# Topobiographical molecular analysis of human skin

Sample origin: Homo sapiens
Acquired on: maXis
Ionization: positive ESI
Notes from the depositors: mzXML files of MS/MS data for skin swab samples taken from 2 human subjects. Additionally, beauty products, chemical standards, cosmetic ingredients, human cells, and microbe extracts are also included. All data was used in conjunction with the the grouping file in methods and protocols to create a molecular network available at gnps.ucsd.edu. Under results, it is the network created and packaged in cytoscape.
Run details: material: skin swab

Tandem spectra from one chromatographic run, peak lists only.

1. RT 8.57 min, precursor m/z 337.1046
337.1046 [100]
335.1744 [10]
279.1474 [6]
198.9600 [6]
168.0813 [7]
151.0960 [5]
123.0828 [6]

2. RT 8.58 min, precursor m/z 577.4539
577.4476 [100]
575.4091 [8]
575.0723 [8]
571.9240 [15]
571.4175 [12]
571.1409 [8]
570.4338 [14]
569.9332 [14]
569.4337 [35]
568.9371 [20]
562.3657 [10]
459.2774 [8]
330.2425 [10]
327.1929 [8]
309.2943 [8]
308.2358 [9]
307.2523 [8]
301.2130 [9]
298.7323 [8]
296.2221 [9]
269.7215 [8]
261.1061 [9]
243.1804 [8]
233.1703 [8]
220.2120 [8]
214.1545 [10]
173.1528 [16]
157.1207 [9]

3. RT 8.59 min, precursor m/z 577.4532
575.4132 [13]
572.7368 [17]
571.9129 [15]
571.4237 [18]
570.4387 [20]
569.9343 [27]
569.4371 [77]
568.9348 [100]
492.7770 [11]
385.8016 [11]
328.2633 [15]
298.7368 [26]
291.2142 [17]
272.1952 [11]
249.9924 [13]
233.1772 [35]
231.1926 [31]
219.1217 [10]
185.1339 [12]
175.1364 [10]
174.1580 [15]
173.1519 [66]
137.1054 [11]
117.0899 [17]
115.1108 [25]

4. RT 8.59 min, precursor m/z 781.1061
781.0978 [100]
779.5405 [6]
779.0710 [5]
778.5879 [6]
777.8920 [4]
777.5217 [4]
773.4708 [4]
772.0742 [7]
769.2466 [4]
757.2179 [4]
742.4859 [5]
716.4863 [4]
598.4573 [4]
503.3562 [6]
415.8031 [4]
337.1038 [6]
299.7433 [4]
285.9144 [4]
233.1711 [7]
231.1924 [12]
221.1334 [4]
214.1529 [4]
175.1318 [8]
173.1530 [16]
117.0906 [10]
115.1105 [8]
114.9994 [4]
101.0971 [4]

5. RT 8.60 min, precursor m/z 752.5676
752.5619 [100]
750.6191 [10]
750.3130 [8]
746.5497 [12]
744.5562 [11]
737.5046 [9]
621.4222 [9]
563.3728 [8]
506.3452 [8]
505.3395 [14]
429.2679 [9]
367.1280 [8]
366.1368 [7]
365.1377 [35]
337.1024 [7]
313.1876 [7]
299.7261 [9]
270.2148 [7]
255.1870 [7]
250.2125 [7]
215.1666 [8]
214.1500 [8]
175.1329 [11]
160.0374 [8]
158.1216 [7]
157.1182 [12]
117.0903 [21]
99.0775 [7]

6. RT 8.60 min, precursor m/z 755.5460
755.5438 [80]
753.5658 [32]
753.4952 [10]
753.4398 [9]
753.0661 [57]
752.5630 [100]
752.0753 [18]
747.0412 [11]
746.5111 [11]
745.0539 [11]
737.4997 [16]
732.5566 [9]
681.4818 [9]
679.4581 [11]
505.3324 [9]
448.2953 [11]
422.3558 [9]
400.2856 [9]
389.2514 [13]
367.2675 [11]
365.1374 [37]
338.1097 [12]
298.7390 [9]
244.1735 [12]
233.1705 [12]
215.1674 [13]
133.0846 [16]
117.0907 [26]

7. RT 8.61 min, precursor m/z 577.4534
577.4470 [100]
575.4226 [2]
572.4122 [4]
571.9182 [3]
571.4123 [7]
570.9424 [3]
569.9332 [9]
569.4364 [23]
568.9307 [37]
463.3752 [2]
405.3123 [2]
387.2590 [2]
356.7771 [2]
327.7558 [4]
301.2143 [3]
299.2407 [3]
298.7417 [7]
272.1971 [2]
269.7171 [5]
234.1819 [4]
233.1712 [6]
231.1923 [5]
214.1550 [3]
175.1337 [4]
174.1528 [4]
173.1532 [12]
117.0895 [5]
115.1102 [13]

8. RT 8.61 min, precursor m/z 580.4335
580.4252 [100]
578.4514 [46]
577.9511 [90]
577.4479 [77]
571.9078 [15]
571.4097 [25]
569.9329 [24]
569.4316 [39]
568.9337 [28]
543.3785 [5]
445.3119 [7]
371.2403 [5]
327.7552 [5]
301.2122 [10]
299.2428 [4]
298.7363 [5]
291.2111 [8]
272.6964 [6]
272.2024 [7]
269.7192 [12]
233.1688 [11]
231.1916 [13]
214.1541 [5]
175.1308 [7]
173.1518 [21]
118.0913 [5]
117.0893 [16]
115.1120 [12]

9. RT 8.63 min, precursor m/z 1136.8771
1136.8625 [100]
1119.8287 [3]
989.1071 [4]
939.1262 [3]
369.7951 [3]
310.2461 [3]
250.0962 [4]
175.1285 [4]
173.1550 [6]
117.0888 [3]
115.1132 [3]
115.0762 [4]
101.0950 [4]

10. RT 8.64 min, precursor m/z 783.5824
783.5733 [50]
781.5972 [53]
781.3099 [2]
781.2313 [4]
781.0959 [100]
780.5949 [92]
780.4691 [2]
780.3592 [2]
773.0920 [3]
772.5880 [4]
772.0864 [5]
715.5448 [2]
429.2784 [3]
371.2369 [3]
369.2589 [2]
356.7807 [3]
327.7670 [4]
291.2148 [3]
283.2708 [2]
269.7100 [2]
261.2121 [2]
233.1741 [4]
231.1967 [8]
175.1312 [3]
173.1523 [18]
117.0900 [9]
115.1106 [11]
115.0760 [4]

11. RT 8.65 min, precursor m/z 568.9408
405.3196 [16]
357.2817 [11]
356.7796 [10]
347.2762 [9]
328.2578 [17]
327.7605 [34]
309.2245 [8]
301.2144 [10]
299.2405 [16]
298.7387 [50]
291.2182 [10]
289.2352 [27]
272.1985 [17]
270.7211 [11]
270.2218 [15]
269.7180 [39]
251.1854 [11]
243.1753 [13]
241.1986 [12]
233.1717 [41]
231.1937 [32]
214.1531 [13]
212.1810 [10]
175.1329 [18]
174.1554 [21]
173.1525 [100]
117.0903 [26]
115.1106 [37]

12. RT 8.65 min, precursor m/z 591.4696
591.4631 [100]
589.9049 [5]
589.4156 [8]
588.9125 [15]
588.4069 [10]
588.3418 [4]
587.9119 [24]
584.4448 [4]
583.9498 [15]
583.4493 [17]
582.9525 [15]
575.8976 [4]
569.4571 [4]
568.9353 [10]
553.1817 [4]
521.3689 [5]
481.2078 [4]
354.8407 [4]
341.7693 [4]
328.3305 [4]
307.1060 [4]
276.1825 [4]
273.2069 [4]
232.1957 [7]
231.1925 [6]
173.1519 [11]
117.0884 [7]
115.1129 [8]

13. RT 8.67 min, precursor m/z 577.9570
572.4127 [5]
571.9114 [14]
571.4106 [22]
570.4365 [6]
569.9355 [23]
569.4345 [64]
568.9333 [100]
405.3192 [4]
385.8012 [3]
347.2784 [3]
327.7602 [6]
299.2404 [3]
298.7385 [9]
289.2366 [4]
272.1951 [5]
270.2202 [3]
269.7179 [13]
243.1744 [4]
241.1993 [3]
233.1732 [9]
231.1943 [10]
214.1550 [3]
175.1322 [5]
174.1550 [4]
173.1530 [33]
117.0898 [15]
115.1106 [17]
115.0739 [3]

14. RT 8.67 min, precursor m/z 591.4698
589.4187 [42]
588.9025 [99]
588.4096 [100]
588.0956 [24]
587.9101 [37]
583.9570 [23]
583.4533 [60]
582.9500 [77]
580.8872 [26]
580.2181 [22]
579.8900 [25]
579.3960 [30]
571.4118 [21]
568.9327 [23]
521.3984 [26]
483.2242 [24]
365.1392 [20]
342.2763 [22]
338.2313 [21]
289.2366 [27]
233.1708 [21]
231.1896 [41]
173.1534 [27]
115.1097 [55]
94.0066 [23]

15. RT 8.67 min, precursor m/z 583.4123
583.4044 [34]
581.4283 [23]
580.9277 [70]
580.4258 [100]
579.9247 [73]
572.9170 [4]
572.4136 [10]
571.9113 [18]
571.4117 [13]
447.2845 [2]
429.2841 [3]
387.2695 [3]
359.7590 [2]
330.7365 [2]
330.2379 [5]
301.7166 [4]
301.2155 [5]
289.2348 [3]
272.6967 [3]
272.1959 [7]
243.1751 [8]
231.1951 [7]
214.1536 [9]
185.1335 [2]
174.1542 [4]
173.1515 [19]
117.0908 [3]
115.1114 [6]

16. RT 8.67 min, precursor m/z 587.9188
587.9111 [100]
586.0967 [17]
585.4424 [14]
585.0555 [6]
584.9175 [11]
584.4102 [20]
582.9493 [18]
580.9043 [10]
580.4102 [15]
579.9006 [23]
579.3899 [23]
579.1219 [7]
568.9380 [9]
483.2330 [7]
365.1336 [7]
247.0360 [9]
231.1900 [9]
214.1470 [7]
207.0181 [7]
173.1520 [15]
117.0905 [11]
115.1112 [19]

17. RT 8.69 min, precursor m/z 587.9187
585.7287 [31]
584.4040 [72]
583.9466 [20]
583.4560 [26]
582.9503 [22]
580.9077 [30]
580.7543 [20]
580.3985 [38]
579.9041 [81]
579.3964 [100]
568.9384 [37]
479.6600 [18]
463.2650 [21]
365.1380 [27]
338.2226 [20]
313.2348 [33]
309.1981 [19]
289.2298 [20]
269.7116 [20]
231.1958 [25]
213.1704 [19]
173.1534 [56]
117.0886 [22]
115.1104 [21]

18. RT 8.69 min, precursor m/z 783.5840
783.5725 [79]
781.8901 [3]
781.5970 [63]
781.2427 [2]
781.0959 [100]
780.5938 [87]
780.0916 [3]
773.0750 [3]
772.5760 [5]
772.0784 [2]
677.4753 [2]
582.4047 [2]
429.2771 [4]
407.2918 [2]
387.2718 [2]
366.1440 [2]
365.1261 [3]
311.2137 [3]
289.2345 [3]
233.1731 [8]
231.1963 [7]
214.1556 [2]
176.1295 [2]
175.1311 [4]
174.1593 [3]
173.1521 [19]
117.0905 [10]
115.1090 [6]

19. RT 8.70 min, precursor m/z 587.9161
587.9089 [100]
584.9527 [5]
584.8961 [7]
584.4117 [18]
583.9498 [7]
583.9046 [6]
582.9481 [17]
579.8979 [14]
579.4036 [14]
568.9430 [9]
313.2388 [7]
301.2181 [5]
289.2382 [14]
247.0492 [6]
231.1945 [12]
173.1528 [12]
155.1035 [6]
117.0894 [8]
115.1092 [9]

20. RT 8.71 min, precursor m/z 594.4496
594.4431 [77]
592.7568 [5]
592.4628 [48]
591.9654 [100]
591.8896 [6]
591.4604 [95]
591.3920 [11]
590.8843 [15]
585.4429 [4]
584.4474 [9]
583.9447 [6]
583.4447 [18]
582.9463 [13]
569.4231 [6]
568.9483 [8]
487.3149 [5]
341.7726 [4]
289.2323 [5]
270.2196 [6]
233.1648 [4]
232.1984 [6]
231.1942 [9]
228.1999 [9]
227.2016 [10]
173.1515 [11]
171.1390 [6]
117.0913 [5]
115.1102 [6]

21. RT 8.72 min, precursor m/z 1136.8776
1136.8608 [100]
1134.8483 [1]
1134.2842 [1]
1124.0126 [1]
1120.8372 [2]
1119.8392 [3]
1119.5577 [1]
1089.2645 [1]
830.6054 [1]
561.4135 [1]
547.2399 [1]
531.3713 [1]
441.2931 [1]
407.3128 [1]
348.2853 [1]
347.2776 [1]
333.2624 [1]
289.2357 [3]
255.2250 [1]
233.1674 [1]
231.1980 [1]
173.1529 [2]
117.0911 [1]
116.1149 [1]
115.1122 [2]
115.0697 [1]
101.0922 [1]
101.0623 [1]

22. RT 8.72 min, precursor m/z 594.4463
594.4424 [68]
592.8139 [6]
592.7462 [5]
592.4645 [45]
592.3900 [6]
591.9626 [100]
591.8902 [6]
591.4615 [95]
591.3852 [11]
591.1499 [6]
590.9420 [5]
590.8801 [7]
584.4573 [8]
583.9590 [7]
583.4492 [16]
582.9568 [29]
569.4309 [12]
568.9363 [6]
526.3284 [4]
495.3753 [5]
450.3689 [5]
347.2726 [5]
292.2251 [5]
278.2511 [5]
227.2001 [10]
173.1535 [15]
116.1149 [4]
115.1072 [7]

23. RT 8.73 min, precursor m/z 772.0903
772.0811 [100]
768.0852 [9]
717.5187 [7]
590.3912 [6]
571.9105 [6]
453.3484 [7]
407.2928 [6]
405.3264 [7]
349.2693 [7]
347.2768 [9]
327.7560 [9]
298.7401 [8]
291.2097 [7]
290.2282 [8]
272.1902 [8]
270.2184 [8]
269.7201 [15]
250.2041 [6]
234.1749 [6]
233.1754 [9]
231.1941 [36]
227.1983 [7]
175.1348 [10]
174.1563 [8]
173.1520 [32]
117.0918 [11]
115.1101 [14]
115.0773 [7]

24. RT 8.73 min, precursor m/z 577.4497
577.4481 [100]
572.4134 [2]
571.9127 [6]
571.4111 [9]
570.4366 [2]
569.9375 [10]
569.4354 [25]
568.9339 [38]
385.8037 [1]
356.7828 [2]
347.2777 [1]
330.2383 [1]
328.2629 [1]
327.7593 [3]
301.2159 [1]
299.2414 [2]
298.7404 [3]
289.2359 [2]
272.1967 [2]
269.7179 [4]
243.1748 [2]
233.1737 [3]
231.1939 [5]
175.1315 [1]
174.1542 [1]
173.1533 [11]
117.0904 [3]
115.1114 [5]

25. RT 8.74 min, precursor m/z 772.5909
772.5825 [100]
770.8022 [10]
769.5629 [11]
769.5056 [11]
706.0089 [13]
677.4807 [11]
445.3033 [12]
427.3141 [10]
415.3450 [10]
365.8110 [10]
359.2603 [12]
357.2814 [15]
349.2552 [12]
347.2798 [12]
327.7581 [14]
299.2419 [13]
298.7331 [15]
289.2375 [23]
283.2596 [11]
270.2175 [13]
269.7237 [21]
233.1738 [25]
231.1948 [62]
175.1316 [17]
173.1530 [50]
117.0904 [23]
115.1103 [37]
99.0801 [12]

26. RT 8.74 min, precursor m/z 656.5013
656.4923 [100]
654.9549 [9]
654.5084 [12]
654.4617 [21]
653.9547 [19]
653.1180 [9]
651.1277 [9]
648.9811 [15]
647.9910 [12]
647.9573 [20]
617.9020 [10]
614.9206 [9]
582.8937 [20]
563.3938 [10]
546.2962 [10]
519.3892 [9]
456.6861 [10]
385.8165 [9]
360.2766 [9]
351.2468 [9]
316.0757 [10]
267.1838 [9]
197.1329 [11]
197.1077 [9]
157.1238 [29]
115.1188 [10]
115.0740 [9]
110.1041 [8]

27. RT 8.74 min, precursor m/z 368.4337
366.3055 [9]
366.1376 [100]
346.1606 [9]
283.8673 [10]
177.0120 [11]
132.9860 [9]
126.0963 [12]

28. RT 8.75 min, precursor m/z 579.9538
578.4476 [28]
577.9481 [86]
577.4456 [100]
572.4123 [4]
571.9143 [14]
571.4113 [18]
570.4366 [4]
569.9341 [14]
569.4339 [37]
568.9329 [44]
356.7808 [4]
347.2749 [4]
327.7609 [5]
301.2167 [4]
298.7374 [7]
289.2363 [4]
272.1961 [6]
270.2249 [4]
269.7191 [10]
243.1757 [6]
233.1732 [7]
231.1936 [11]
214.1521 [5]
175.1314 [4]
174.1547 [5]
173.1526 [33]
117.0895 [9]
115.1110 [12]

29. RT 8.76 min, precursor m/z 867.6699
866.0483 [24]
793.5656 [22]
786.0467 [28]
785.5469 [31]
784.0507 [18]
583.3976 [18]
429.2795 [19]
423.3245 [18]
371.2425 [18]
351.2839 [18]
347.2704 [36]
313.3000 [20]
291.2200 [25]
284.2700 [22]
283.2653 [31]
261.1958 [20]
245.1373 [20]
232.1877 [18]
231.1965 [30]
227.1816 [23]
217.1307 [18]
175.1269 [19]
174.1537 [39]
173.1498 [100]
130.0471 [19]
117.0859 [33]
115.1120 [50]
99.0774 [33]

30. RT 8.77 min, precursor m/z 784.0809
784.0701 [63]
782.0945 [28]
781.5933 [63]
781.0949 [100]
780.5927 [69]
385.7963 [2]
366.1383 [3]
365.1337 [14]
327.7631 [2]
269.7148 [2]
233.1716 [4]
232.1975 [3]
231.1928 [6]
175.1298 [4]
173.1524 [21]
117.0901 [7]
115.1112 [9]
115.0730 [2]

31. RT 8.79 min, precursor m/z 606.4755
606.4671 [100]
604.4128 [4]
603.4261 [5]
601.4240 [6]
600.9247 [7]
600.4300 [12]
599.4558 [8]
598.9537 [11]
598.4533 [27]
597.9524 [38]
539.8970 [4]
365.1370 [4]
327.7573 [5]
311.2184 [4]
301.2142 [8]
298.7442 [5]
289.2311 [3]
272.6973 [4]
269.7170 [5]
251.1803 [4]
233.1790 [5]
232.1912 [4]
231.1941 [9]
175.1302 [4]
174.1573 [4]
173.1521 [22]
117.0899 [9]
115.1116 [6]

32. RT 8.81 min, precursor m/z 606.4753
601.4359 [11]
600.9294 [22]
600.4308 [35]
599.4597 [8]
598.9565 [40]
598.4564 [83]
597.9528 [100]
463.3676 [6]
357.2775 [6]
347.2782 [6]
328.7612 [10]
327.7582 [8]
298.7377 [17]
291.2151 [8]
289.2346 [14]
272.1949 [6]
270.2194 [6]
269.7129 [11]
243.1774 [6]
233.1727 [13]
232.1962 [7]
231.1937 [18]
175.1314 [11]
173.1520 [61]
117.0893 [29]
115.1104 [20]
101.0942 [6]

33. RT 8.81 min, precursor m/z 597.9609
597.9524 [100]
541.4119 [13]
521.4003 [9]
449.2811 [9]
366.2880 [9]
359.2547 [10]
358.2868 [8]
357.2909 [10]
356.7811 [8]
327.7607 [19]
310.2285 [12]
308.2427 [11]
299.2409 [14]
298.7352 [18]
291.2133 [20]
289.2381 [18]
281.2039 [9]
270.2195 [22]
269.7186 [23]
250.2030 [18]
231.1925 [28]
214.1564 [10]
175.1306 [11]
173.1532 [37]
159.1382 [11]
128.0236 [8]
115.1113 [30]
101.0954 [9]

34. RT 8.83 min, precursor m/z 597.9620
414.8188 [13]
385.8020 [16]
357.2762 [15]
356.7836 [23]
347.2790 [15]
328.2594 [33]
327.7604 [39]
301.2172 [21]
299.2404 [40]
298.7372 [49]
291.2097 [22]
289.2342 [22]
272.1952 [23]
270.2190 [13]
269.7171 [44]
243.1740 [34]
241.1976 [23]
233.1740 [49]
232.1864 [22]
231.1944 [58]
214.1549 [29]
192.1549 [15]
185.1331 [17]
175.1317 [25]
173.1518 [100]
159.1381 [14]
117.0893 [28]
115.1102 [72]

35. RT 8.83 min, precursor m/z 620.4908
620.4818 [100]
618.9431 [4]
618.8018 [6]
618.4384 [10]
617.9346 [20]
617.4308 [13]
617.2943 [5]
616.9276 [6]
612.4653 [8]
611.9710 [15]
608.4055 [5]
601.3399 [5]
597.9563 [7]
575.0864 [5]
488.2767 [4]
399.2997 [5]
389.2568 [5]
347.2786 [7]
342.2728 [5]
328.2870 [5]
321.7565 [5]
310.7119 [6]
305.1022 [6]
279.0344 [5]
271.1305 [6]
231.1950 [9]
173.1531 [5]
115.1097 [8]

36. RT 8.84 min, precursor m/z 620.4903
620.4818 [100]
618.9424 [3]
618.8855 [3]
618.4304 [8]
617.9324 [5]
617.8083 [3]
617.4377 [10]
616.9427 [8]
612.4675 [5]
611.9680 [10]
597.9694 [3]
579.4330 [2]
429.3137 [2]
423.3204 [2]
366.1342 [2]
347.2787 [4]
251.1662 [2]
233.1706 [2]
231.1954 [4]
175.1351 [3]
174.1519 [3]
173.1528 [7]
117.0874 [3]
115.1115 [5]
101.0563 [2]

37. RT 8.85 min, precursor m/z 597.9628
597.9540 [100]
443.8503 [4]
414.8229 [8]
405.3154 [7]
385.8072 [6]
357.2827 [6]
356.7809 [13]
347.2771 [12]
330.2390 [6]
327.7587 [11]
309.2279 [4]
301.2163 [6]
299.2404 [7]
298.7393 [21]
289.2369 [7]
272.1945 [7]
270.2210 [11]
269.7171 [27]
243.1736 [13]
241.1968 [9]
233.1729 [10]
231.1938 [35]
214.1539 [8]
175.1322 [8]
174.1538 [7]
173.1525 [54]
117.0906 [12]
115.1107 [29]

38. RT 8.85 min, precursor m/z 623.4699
623.4639 [68]
621.4864 [62]
621.4038 [7]
620.9857 [83]
620.7674 [7]
620.4832 [100]
620.4166 [12]
619.9891 [4]
619.4386 [4]
619.1163 [9]
618.1387 [4]
614.5704 [4]
613.1039 [4]
612.9786 [12]
612.4703 [8]
611.9652 [12]
600.4340 [4]
597.9603 [6]
463.3620 [4]
321.2502 [4]
280.1712 [4]
262.2122 [5]
231.1927 [6]
224.1592 [4]
173.1532 [11]
159.1348 [4]
117.0884 [8]
115.1098 [10]

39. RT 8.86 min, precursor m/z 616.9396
616.9317 [100]
614.4611 [5]
614.4269 [7]
613.9820 [5]
613.9317 [6]
613.4373 [10]
612.9388 [6]
612.4745 [15]
611.9736 [16]
609.4221 [5]
608.9207 [11]
608.4841 [5]
608.4214 [10]
597.9489 [6]
485.3071 [5]
365.1346 [5]
337.1135 [5]
291.2255 [8]
233.1728 [6]
231.1945 [5]
173.1526 [16]
117.0886 [8]
115.1122 [11]

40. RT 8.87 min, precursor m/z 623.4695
623.4642 [43]
621.9092 [3]
621.6550 [3]
621.4864 [47]
621.4136 [4]
621.1262 [4]
620.9860 [100]
620.8995 [7]
620.4821 [86]
620.4133 [6]
619.9097 [7]
618.4508 [3]
618.1404 [4]
613.4778 [5]
612.9735 [4]
612.4661 [11]
611.9661 [13]
600.4348 [4]
598.4644 [6]
597.9534 [3]
298.7356 [4]
233.1673 [3]
231.1936 [7]
175.1329 [5]
174.1593 [4]
173.1514 [12]
117.0895 [10]
115.1089 [4]

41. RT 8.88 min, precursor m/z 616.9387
616.9323 [100]
613.9821 [5]
613.9342 [6]
613.4913 [5]
613.4304 [18]
612.9811 [5]
612.9294 [10]
612.4691 [8]
611.9697 [17]
609.4237 [7]
608.9205 [8]
608.4147 [16]
598.4573 [5]
579.3457 [5]
365.1312 [6]
280.1805 [4]
233.1700 [4]
231.1956 [8]
173.1511 [20]
159.1358 [8]
115.1100 [15]

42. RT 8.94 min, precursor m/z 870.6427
870.6317 [44]
869.0898 [9]
868.6558 [70]
868.1610 [96]
867.6579 [100]
867.1029 [9]
853.5898 [8]
749.5406 [8]
717.5016 [9]
614.5073 [7]
611.4156 [7]
598.4628 [8]
415.3293 [7]
284.2598 [9]
283.2651 [8]
255.2381 [7]
233.1742 [8]
232.1968 [10]
231.1931 [17]
214.1439 [8]
185.1355 [19]
174.1577 [14]
173.1521 [35]
159.1375 [10]
117.0909 [14]
116.1163 [6]
115.1111 [21]
108.0899 [8]

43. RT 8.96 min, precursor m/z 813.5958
813.5875 [72]
811.9770 [10]
811.6068 [46]
811.1042 [100]
810.8822 [10]
810.6041 [72]
810.1119 [14]
809.5488 [10]
795.5331 [9]
622.4257 [6]
621.4202 [8]
563.3708 [7]
447.2881 [8]
429.2730 [9]
390.2557 [9]
365.1383 [10]
344.9155 [7]
313.1913 [7]
300.2290 [7]
259.0894 [8]
245.1408 [7]
233.1758 [14]
216.1799 [7]
175.1348 [9]
173.1557 [6]
117.0894 [30]
115.0711 [9]
97.0654 [7]

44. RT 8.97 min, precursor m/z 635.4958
635.4891 [100]
633.9683 [5]
632.4667 [4]
629.9537 [5]
629.4512 [4]
627.9791 [10]
627.6018 [4]
627.4716 [14]
626.9767 [17]
626.9047 [4]
617.5070 [4]
539.9117 [4]
486.3677 [4]
480.3924 [5]
418.3286 [4]
405.3213 [5]
330.2337 [4]
307.7392 [4]
299.2376 [6]
298.7371 [5]
269.7107 [3]
243.1742 [3]
233.1682 [5]
231.1900 [9]
199.1311 [5]
173.1512 [16]
117.0892 [7]
115.1110 [6]

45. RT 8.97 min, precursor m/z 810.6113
810.6039 [100]
809.0826 [6]
808.4661 [7]
807.4514 [18]
795.5582 [8]
631.3479 [6]
621.4186 [7]
447.2830 [8]
405.3093 [7]
389.2470 [14]
329.1955 [7]
313.1908 [7]
308.0857 [6]
291.2136 [6]
283.2581 [8]
256.0858 [7]
233.1741 [12]
214.1559 [8]
214.1209 [6]
186.1226 [7]
177.1153 [6]
175.1301 [22]
146.1064 [6]
117.0892 [24]
115.0733 [10]
113.0589 [5]
108.0867 [5]
99.0791 [6]

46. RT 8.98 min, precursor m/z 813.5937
813.5839 [76]
811.6052 [61]
811.1039 [66]
810.6025 [100]
810.0988 [13]
804.5767 [10]
802.5970 [11]
802.0964 [9]
795.5411 [11]
772.9235 [8]
738.5019 [8]
640.4474 [11]
563.3775 [13]
445.3371 [7]
389.2592 [10]
371.2384 [11]
365.1330 [12]
357.7678 [8]
313.1985 [7]
295.2101 [9]
291.2190 [9]
266.8785 [8]
233.1751 [9]
215.1375 [7]
175.1299 [20]
146.0967 [7]
137.1077 [11]
117.0900 [36]

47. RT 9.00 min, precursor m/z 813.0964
811.1068 [60]
810.6042 [100]
810.5174 [11]
810.1113 [21]
809.6159 [23]
809.5120 [9]
795.5325 [10]
686.5045 [7]
679.4475 [11]
621.4131 [8]
505.3311 [9]
487.3414 [8]
447.2943 [10]
389.2513 [10]
358.7650 [7]
311.2940 [9]
309.2208 [8]
233.1731 [17]
231.1908 [10]
195.1698 [7]
175.1341 [16]
159.1390 [9]
158.1243 [7]
133.0838 [7]
131.0967 [7]
117.0924 [9]
115.1110 [9]
115.0742 [11]

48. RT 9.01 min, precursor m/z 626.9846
625.4634 [100]
625.1249 [75]
624.7982 [29]
623.4656 [29]
619.4572 [54]
619.1132 [38]
524.1960 [21]
445.3128 [21]
414.8173 [22]
385.8063 [41]
357.2850 [32]
337.2704 [23]
328.2561 [29]
327.7621 [60]
298.7395 [62]
289.2364 [33]
272.1912 [33]
270.2260 [28]
269.7193 [94]
243.1758 [45]
241.0704 [23]
233.1726 [60]
231.1947 [58]
214.1499 [32]
174.1527 [34]
173.1517 [69]
117.0893 [45]
115.1102 [50]

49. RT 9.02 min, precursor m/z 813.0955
811.1031 [58]
810.6053 [100]
810.5289 [9]
810.1115 [27]
809.6086 [25]
805.5627 [7]
621.4078 [6]
603.3975 [9]
563.3687 [23]
505.3307 [18]
447.2868 [13]
366.1458 [7]
329.2675 [6]
313.1957 [13]
298.7424 [6]
291.2120 [13]
272.1988 [6]
233.1719 [13]
231.1947 [6]
227.1308 [6]
204.1505 [15]
175.1319 [10]
173.1460 [11]
135.1175 [6]
117.0895 [17]
115.1132 [8]
115.0796 [8]
108.0845 [9]

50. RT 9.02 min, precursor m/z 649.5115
649.5051 [100]
647.4402 [14]
647.1514 [8]
646.9540 [21]
646.4548 [28]
646.1194 [7]
645.9589 [18]
641.5294 [9]
641.4904 [7]
640.9941 [7]
637.9289 [10]
408.2885 [7]
365.1307 [6]
364.3333 [6]
338.7179 [6]
338.1064 [12]
337.1037 [26]
309.2068 [7]
277.8500 [7]
243.1772 [6]
228.2077 [6]
227.2047 [11]
173.1535 [30]
117.0930 [7]
116.1192 [8]
115.1124 [7]

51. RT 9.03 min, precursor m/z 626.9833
625.4608 [20]
625.1269 [28]
624.7960 [34]
624.1456 [18]
623.4807 [15]
619.4600 [20]
414.8196 [18]
357.2803 [31]
349.2578 [19]
328.2634 [19]
327.7594 [20]
301.7181 [20]
301.2187 [22]
299.2408 [21]
298.7389 [39]
291.2126 [17]
289.2361 [36]
272.1985 [19]
269.7188 [59]
243.1746 [20]
233.1750 [65]
232.1997 [15]
231.1967 [66]
214.1550 [17]
175.1328 [28]
173.1529 [100]
117.0890 [59]
115.1109 [35]
